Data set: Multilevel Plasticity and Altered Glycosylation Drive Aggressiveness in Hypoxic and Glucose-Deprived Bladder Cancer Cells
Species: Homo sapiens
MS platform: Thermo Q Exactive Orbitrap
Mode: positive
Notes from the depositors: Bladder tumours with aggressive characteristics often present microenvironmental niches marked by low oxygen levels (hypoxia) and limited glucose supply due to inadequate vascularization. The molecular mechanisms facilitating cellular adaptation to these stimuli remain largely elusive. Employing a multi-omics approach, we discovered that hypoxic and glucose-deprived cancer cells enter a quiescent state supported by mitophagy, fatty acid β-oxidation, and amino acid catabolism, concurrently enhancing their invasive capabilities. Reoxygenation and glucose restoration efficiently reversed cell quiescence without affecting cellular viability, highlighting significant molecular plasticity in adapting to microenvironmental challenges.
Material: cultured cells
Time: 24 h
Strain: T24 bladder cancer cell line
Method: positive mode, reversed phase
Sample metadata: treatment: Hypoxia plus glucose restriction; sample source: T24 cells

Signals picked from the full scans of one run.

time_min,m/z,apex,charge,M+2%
2.25,218.1387,1.6e5,-,-
2.25,156.1383,9.0e4,-,-
2.25,138.0912,8.1e4,-,-
2.25,102.0635,7.7e4,-,-
2.27,223.0938,2.5e5,-,-
2.27,90.0090,2.4e5,-,-
2.27,72.0451,1.1e5,-,-
2.27,154.9388,6.4e4,-,-
2.29,113.9312,1.6e5,-,-
2.29,105.0703,1.5e5,-,-
2.29,113.9601,1.4e5,-,-
2.29,129.0537,6.1e4,-,-
2.29,142.9938,5.9e4,-,-
2.29,159.1167,5.9e4,-,-
2.29,125.9486,5.4e4,-,-
2.31,139.0753,1.2e5,-,-
2.31,164.1151,6.5e4,-,-
2.31,201.1121,6.3e4,-,-
2.31,135.1016,5.6e4,-,-
2.31,175.1117,5.3e4,-,-
2.31,169.9899,5.2e4,-,-
2.33,136.0165,1.9e5,-,-
2.33,239.0678,1.5e5,-,-
2.33,162.1277,7.6e4,-,-
2.33,229.8930,4.9e4,-,-
2.35,219.1127,2.1e5,-,-
2.35,299.9129,1.3e5,-,-
2.35,170.1540,5.5e4,-,-
2.35,190.1589,5.3e4,-,-
2.37,172.1121,2.7e5,-,-
2.37,216.0599,2.5e5,-,-
2.37,193.1437,1.8e5,-,-
2.37,136.0637,1.7e5,-,-
2.37,151.0754,1.1e5,-,-
2.37,136.0046,1.1e5,-,-
2.37,171.0917,7.2e4,-,-
2.37,242.0346,6.5e4,-,-
2.37,200.1281,5.7e4,-,-
2.37,87.0047,5.6e4,-,-
2.39,136.0389,9.4e4,-,-
2.39,117.0913,8.2e4,-,-
2.39,117.9598,6.1e4,-,-
2.39,219.9724,5.7e4,-,-
2.42,251.1253,2.2e5,-,-
2.42,139.1230,2.0e5,-,-
2.42,229.1437,8.6e4,-,-
2.42,100.0148,8.3e4,-,-
2.42,141.1273,6.1e4,-,-
2.42,160.0686,5.3e4,-,-
2.44,113.9316,1.6e5,-,-
2.44,109.9896,6.9e4,-,-
2.46,90.0089,2.3e5,-,-
2.46,113.9976,8.4e4,-,-
2.46,143.0453,6.1e4,-,-
2.46,125.9486,5.9e4,-,-
2.46,141.9136,5.1e4,-,-
2.48,113.9600,1.4e5,-,-
2.48,224.9273,5.4e4,-,-
2.48,141.9529,5.1e4,-,-
2.50,169.0859,1.8e5,-,-
2.50,237.1697,1.0e5,-,-
2.50,162.0995,6.7e4,-,-
2.50,71.9410,5.5e4,-,-
2.52,223.1540,1.4e5,-,-
2.52,158.0364,9.0e4,-,-
2.52,154.9849,6.7e4,-,-
2.54,126.0915,1.1e5,-,-
2.54,127.0214,6.8e4,-,-
2.54,329.9331,5.7e4,-,-
2.56,195.1018,9.7e4,-,-
2.56,164.1071,6.3e4,-,-
2.56,154.1227,5.9e4,-,-
2.56,129.0542,5.8e4,-,-
2.56,115.9681,5.2e4,-,-
2.59,179.0719,9.6e4,-,-
2.59,152.0707,5.6e4,-,-
2.59,74.5314,5.5e4,-,-
2.59,249.9387,5.2e4,-,-
2.61,347.0322,1.3e5,-,-
2.61,235.0941,7.9e4,-,-
2.63,325.2218,1.6e5,-,-
2.63,347.2039,9.9e4,-,-
2.63,216.1231,9.1e4,-,-
2.63,190.1228,5.9e4,-,-
2.63,302.9140,5.5e4,-,-
2.65,113.9600,1.5e5,-,-
2.67,109.0111,7.1e4,-,-
2.67,123.0918,5.7e4,-,-
2.67,213.9830,5.5e4,-,-
2.67,142.0037,5.1e4,-,-
2.67,167.0704,5.0e4,-,-
2.69,251.1253,2.2e5,-,-
2.69,181.0860,1.5e5,-,-
2.69,193.1224,1.3e5,-,-
2.69,143.0453,7.8e4,-,-
2.69,136.0837,6.0e4,-,-
2.69,288.9065,5.8e4,-,-
2.69,71.9410,5.7e4,-,-
2.71,270.0422,2.2e5,-,-
2.71,130.0434,6.3e4,-,-
2.71,289.9268,5.9e4,-,-
2.71,181.1587,5.5e4,-,-
2.73,90.0090,2.7e5,-,-
2.73,199.0968,1.1e5,-,-
2.73,134.0967,5.8e4,-,-
2.73,127.0470,5.6e4,-,-
2.76,172.1332,1.9e5,-,-
2.76,256.0630,1.5e5,-,-
2.76,175.1118,5.9e4,-,-
2.76,140.1149,5.8e4,-,-
2.78,194.1151,2.1e5,-,-
2.78,162.9493,8.8e4,-,-
2.78,379.0837,6.4e4,-,-
2.78,164.1264,5.9e4,-,-
2.80,72.9378,2.5e5,-,-
2.80,153.1387,2.2e5,-,-
2.80,90.0919,9.1e4,-,-
2.80,154.9849,8.5e4,-,-
2.80,149.9528,5.8e4,-,-
2.82,143.5508,1.5e5,-,-
2.82,133.0649,1.1e5,-,-
2.82,281.1650,7.9e4,-,-
2.82,202.1018,7.5e4,-,-
2.82,149.0599,6.9e4,-,-
2.82,204.0447,6.5e4,-,-
2.82,166.0864,5.6e4,-,-
2.84,135.0606,1.8e5,-,-
2.84,265.0156,1.3e5,-,-
2.84,283.0262,1.1e5,-,-
2.84,412.9839,8.5e4,-,-
2.84,225.0702,7.4e4,-,-
2.84,109.0765,6.7e4,-,-
2.84,202.0166,6.6e4,-,-
2.84,138.0629,5.5e4,-,-
2.86,353.1163,2.7e5,-,-
2.86,90.0090,2.6e5,-,-
2.86,136.0649,1.4e5,-,-
2.86,189.1099,1.4e5,-,-
2.86,113.9972,1.3e5,-,-
2.86,423.9773,8.8e4,-,-
2.86,237.0209,7.8e4,-,-
2.86,99.5128,7.3e4,-,-
2.86,152.0544,7.0e4,-,-
2.88,280.9930,5.1e4,-,-
2.90,113.9673,1.6e5,-,-
2.90,113.9698,9.3e4,-,-
2.90,143.0337,8.7e4,-,-
2.90,151.0966,5.9e4,-,-
2.90,215.1642,5.4e4,-,-
2.92,113.9601,1.7e5,-,-
2.92,147.0344,1.5e5,-,-
2.92,309.1263,1.4e5,-,-
2.92,174.0918,1.3e5,-,-
2.92,167.9820,8.4e4,-,-
2.92,113.9703,8.4e4,-,-
2.92,109.9896,8.3e4,-,-
2.92,142.9939,8.0e4,-,-
2.92,125.9487,6.2e4,-,-
2.92,98.4864,5.8e4,-,-
2.92,102.0635,5.5e4,-,-
2.92,240.0478,5.3e4,-,-
2.94,90.0090,2.7e5,-,-
2.94,179.0719,7.3e4,-,-
2.94,148.0758,7.3e4,-,-
2.94,183.1379,6.3e4,-,-
2.94,115.9680,6.2e4,-,-
2.94,229.8928,5.8e4,-,-
2.97,174.1852,2.2e5,-,-
2.97,171.1019,1.1e5,-,-
2.97,143.0449,8.1e4,-,-
2.97,159.1167,6.4e4,-,-
2.97,197.1173,6.1e4,-,-
2.99,153.0545,5.9e4,-,-
2.99,125.9912,5.8e4,-,-
3.01,158.0363,9.0e4,-,-
3.01,150.9510,6.9e4,-,-
3.01,137.0001,6.8e4,-,-
3.03,115.9578,6.5e4,-,-
3.03,87.0047,6.2e4,-,-
3.05,254.0471,8.1e4,-,-
3.05,225.1094,7.0e4,-,-
3.05,142.0039,5.1e4,-,-
3.07,267.1565,1.1e5,-,-
3.07,178.1590,1.0e5,-,-
3.09,190.9443,1.2e5,-,-
3.09,129.1105,1.0e5,-,-
3.09,202.1437,9.6e4,-,-
3.09,239.0889,9.5e4,-,-
3.09,209.1536,9.1e4,-,-
3.09,227.1639,9.0e4,-,-
3.09,298.9251,7.0e4,-,-
3.09,182.9767,6.7e4,-,-
3.09,98.5386,6.3e4,-,-
3.09,168.1100,6.0e4,-,-
3.09,183.0512,5.9e4,-,-
3.09,181.1586,5.7e4,-,-
3.09,233.9666,5.4e4,-,-
3.11,217.1072,2.2e5,-,-
3.11,136.0634,1.8e5,-,-
3.11,113.9962,1.6e5,-,-
3.11,143.0852,9.6e4,-,-
3.11,164.1151,5.7e4,-,-
3.13,130.0434,7.0e4,-,-
3.13,165.0509,5.9e4,-,-
3.13,141.1273,5.5e4,-,-
3.16,190.1589,1.0e5,-,-
3.16,309.1670,9.7e4,-,-
3.16,175.1117,6.2e4,-,-
3.16,200.0471,5.4e4,-,-
3.18,251.1641,1.8e5,-,-
3.18,245.9479,1.1e5,-,-
3.18,136.0047,1.1e5,-,-
3.18,168.1244,7.4e4,-,-
3.20,197.1173,2.5e5,-,-
3.20,136.0163,1.9e5,-,-
3.20,113.9601,1.5e5,-,-
3.20,154.9835,1.1e5,-,-
3.20,74.5313,8.6e4,-,-
3.20,223.0965,8.1e4,-,-
3.20,125.9816,6.8e4,-,-
3.20,200.0828,5.4e4,-,-
3.22,140.0018,2.4e5,-,-
3.22,217.0384,2.2e5,-,-
3.22,116.0021,1.0e5,-,-
3.22,186.1853,1.0e5,-,-
3.22,154.9848,9.4e4,-,-
3.22,136.0387,9.4e4,-,-
3.22,219.9724,7.8e4,-,-
3.22,172.0185,7.8e4,-,-
3.22,98.4864,5.6e4,-,-
3.22,140.1150,5.6e4,-,-
3.22,172.9965,4.9e4,-,-
3.24,158.1903,2.4e5,-,-
3.24,136.0646,1.6e5,-,-
3.24,185.1163,1.4e5,-,-
3.24,107.0707,9.9e4,-,-
3.24,143.0452,9.0e4,-,-
3.24,131.0858,6.4e4,-,-
3.24,209.1173,5.9e4,-,-
3.24,117.0060,5.8e4,-,-
3.24,127.9539,5.7e4,-,-
3.24,127.0469,5.5e4,-,-
3.26,113.9681,1.6e5,-,-
3.26,154.9669,1.2e5,-,-
3.26,196.0945,8.9e4,-,-
3.26,309.9480,7.5e4,-,-
3.28,181.0285,1.3e5,-,-
3.28,331.2047,1.3e5,-,-
3.28,218.9515,9.8e4,-,-
3.28,180.0269,8.9e4,-,-
3.30,158.0363,1.1e5,-,-
3.30,100.0148,1.0e5,-,-
3.30,186.1490,1.0e5,-,-
3.30,222.9608,9.2e4,-,-
3.30,143.0349,7.1e4,-,-
3.30,149.9528,6.5e4,-,-
3.30,125.9488,6.3e4,-,-
3.30,215.1641,6.0e4,-,-
3.32,208.1308,8.7e4,-,-
3.32,257.1357,7.8e4,-,-
3.32,110.1049,6.4e4,-,-
3.32,183.1379,6.4e4,-,-
3.32,104.0091,5.5e4,-,-
3.34,158.9488,1.1e5,-,-
3.34,170.1540,8.5e4,-,-
3.34,177.9577,6.6e4,-,-
3.34,199.1805,6.4e4,-,-
3.34,225.1485,6.3e4,-,-
3.34,204.0002,6.0e4,-,-
3.34,130.0168,5.8e4,-,-
3.34,101.0796,5.5e4,-,-
3.37,248.1645,1.3e5,-,-
3.39,309.2268,1.5e5,-,-
3.39,302.9138,7.2e4,-,-
3.39,117.0913,6.9e4,-,-
3.39,610.1831,6.1e4,-,-
3.41,136.0380,1.2e5,-,-
3.41,113.9765,1.1e5,-,-
3.41,261.8875,7.2e4,-,-
3.41,128.5140,6.0e4,-,-
3.41,218.9844,6.0e4,-,-
3.43,259.0164,2.2e5,-,-
3.43,243.0440,1.5e5,-,-
3.43,217.9901,1.3e5,-,-
3.43,206.0393,1.2e5,-,-
3.43,101.9847,6.3e4,-,-
3.45,136.0164,1.7e5,-,-
3.45,113.9704,1.6e5,-,-
3.45,136.0118,1.6e5,-,-
3.45,162.0705,1.6e5,-,-
3.45,113.9602,1.4e5,-,-
3.45,154.9782,1.1e5,-,-
3.45,202.0170,7.9e4,-,-
3.45,183.1379,7.2e4,-,-
3.47,111.9848,2.7e5,-,-
3.47,143.0291,7.4e4,-,-
3.47,163.9907,6.2e4,-,-
3.49,121.0289,1.8e5,-,-
3.49,110.0235,1.5e5,-,-
3.49,136.0306,1.4e5,-,-
3.49,155.0017,1.1e5,-,-
3.49,193.1587,6.3e4,-,-
3.49,110.0265,6.3e4,-,-
3.49,98.4864,5.9e4,-,-
3.51,289.0267,2.3e5,-,-
3.51,135.9789,1.8e5,-,-
3.51,135.0443,1.6e5,-,-
3.51,183.0777,1.5e5,-,-
3.51,236.0496,1.4e5,-,-
3.51,273.0544,1.3e5,-,-
3.51,248.0004,1.2e5,-,-
3.51,139.0205,9.7e4,-,-
3.51,142.9941,8.0e4,-,-
3.51,162.0913,7.8e4,-,-
3.51,199.9877,7.4e4,-,-
3.51,99.5128,6.8e4,-,-
3.51,182.9192,6.0e4,-,-
3.51,91.0548,5.7e4,-,-
3.51,138.0912,5.7e4,-,-
3.53,198.0043,2.7e5,-,-
3.53,132.5366,1.1e5,-,-
3.53,153.0545,1.1e5,-,-
3.53,162.9737,8.5e4,-,-
3.53,129.0529,6.5e4,-,-
3.53,247.2056,5.6e4,-,-
3.55,121.0287,1.8e5,-,-
3.55,169.0859,1.0e5,-,-
3.55,225.1094,7.5e4,-,-
3.55,309.9480,7.5e4,-,-
3.55,105.4925,7.2e4,-,-
3.55,125.9912,6.0e4,-,-
3.58,136.0171,1.6e5,-,-
3.58,154.9848,1.2e5,-,-
3.58,143.0452,9.2e4,-,-
3.58,80.0253,7.3e4,-,-
3.60,149.0598,1.7e5,-,-
3.60,159.0328,1.3e5,-,-
3.60,233.0783,1.1e5,-,-
3.60,258.0647,8.7e4,-,-
3.60,151.0467,8.7e4,-,-
3.60,143.0349,7.3e4,-,-
3.60,153.9983,6.7e4,-,-
3.62,181.0859,2.1e5,-,-
3.62,244.2270,1.8e5,-,-
3.62,171.0345,1.4e5,-,-
3.62,325.9204,1.2e5,-,-
3.62,144.0367,9.5e4,-,-
3.62,105.0339,8.0e4,-,-
3.62,225.0292,5.5e4,-,-
3.64,83.5365,1.8e5,-,-
3.64,190.1226,8.5e4,-,-
3.64,91.0250,7.1e4,-,-
3.64,140.1150,6.1e4,-,-
3.64,149.0295,5.4e4,-,-
3.66,179.0718,7.7e4,-,-
3.66,98.5386,6.1e4,-,-
3.66,192.1747,6.0e4,-,-
3.66,149.9405,5.8e4,-,-
3.68,154.1227,6.1e4,-,-
3.68,121.9664,4.8e4,-,-
3.70,121.0289,1.8e5,-,-
3.70,164.1070,1.1e5,-,-
3.70,268.0629,9.3e4,-,-
3.70,143.0450,8.6e4,-,-
3.70,104.0091,5.8e4,-,-
3.72,98.5154,9.3e4,-,-
3.72,136.0837,5.8e4,-,-
3.74,181.1699,2.0e5,-,-
3.74,178.1589,7.7e4,-,-
3.74,115.9681,6.5e4,-,-
3.74,138.0630,6.1e4,-,-
3.74,107.0707,5.7e4,-,-
3.77,215.9933,1.9e5,-,-
3.77,197.1537,7.2e4,-,-
3.77,215.1642,6.4e4,-,-
3.77,162.0994,6.0e4,-,-
3.77,71.9409,5.8e4,-,-
3.77,93.0704,5.0e4,-,-
3.79,177.1484,2.4e5,-,-
3.79,125.9643,1.7e5,-,-
3.79,281.9531,1.1e5,-,-
3.79,124.1122,1.0e5,-,-
3.79,117.0913,6.8e4,-,-
3.81,246.9462,2.8e5,-,-
3.81,136.0162,1.7e5,-,-
3.81,101.0966,1.3e5,-,-
3.81,215.1251,6.5e4,-,-
3.83,136.0644,1.7e5,-,-
3.83,113.9599,1.5e5,-,-
3.83,221.0168,1.3e5,-,-
3.83,110.0604,7.6e4,-,-
3.83,537.1658,7.3e4,-,-
3.83,110.0164,6.8e4,-,-
3.83,610.1831,6.7e4,-,-
3.85,149.1325,9.6e4,-,-
3.85,159.1167,9.2e4,-,-
3.85,219.9723,7.3e4,-,-
3.85,170.1176,7.3e4,-,-
3.87,155.0104,7.2e4,-,-
3.87,498.4593,6.9e4,-,-
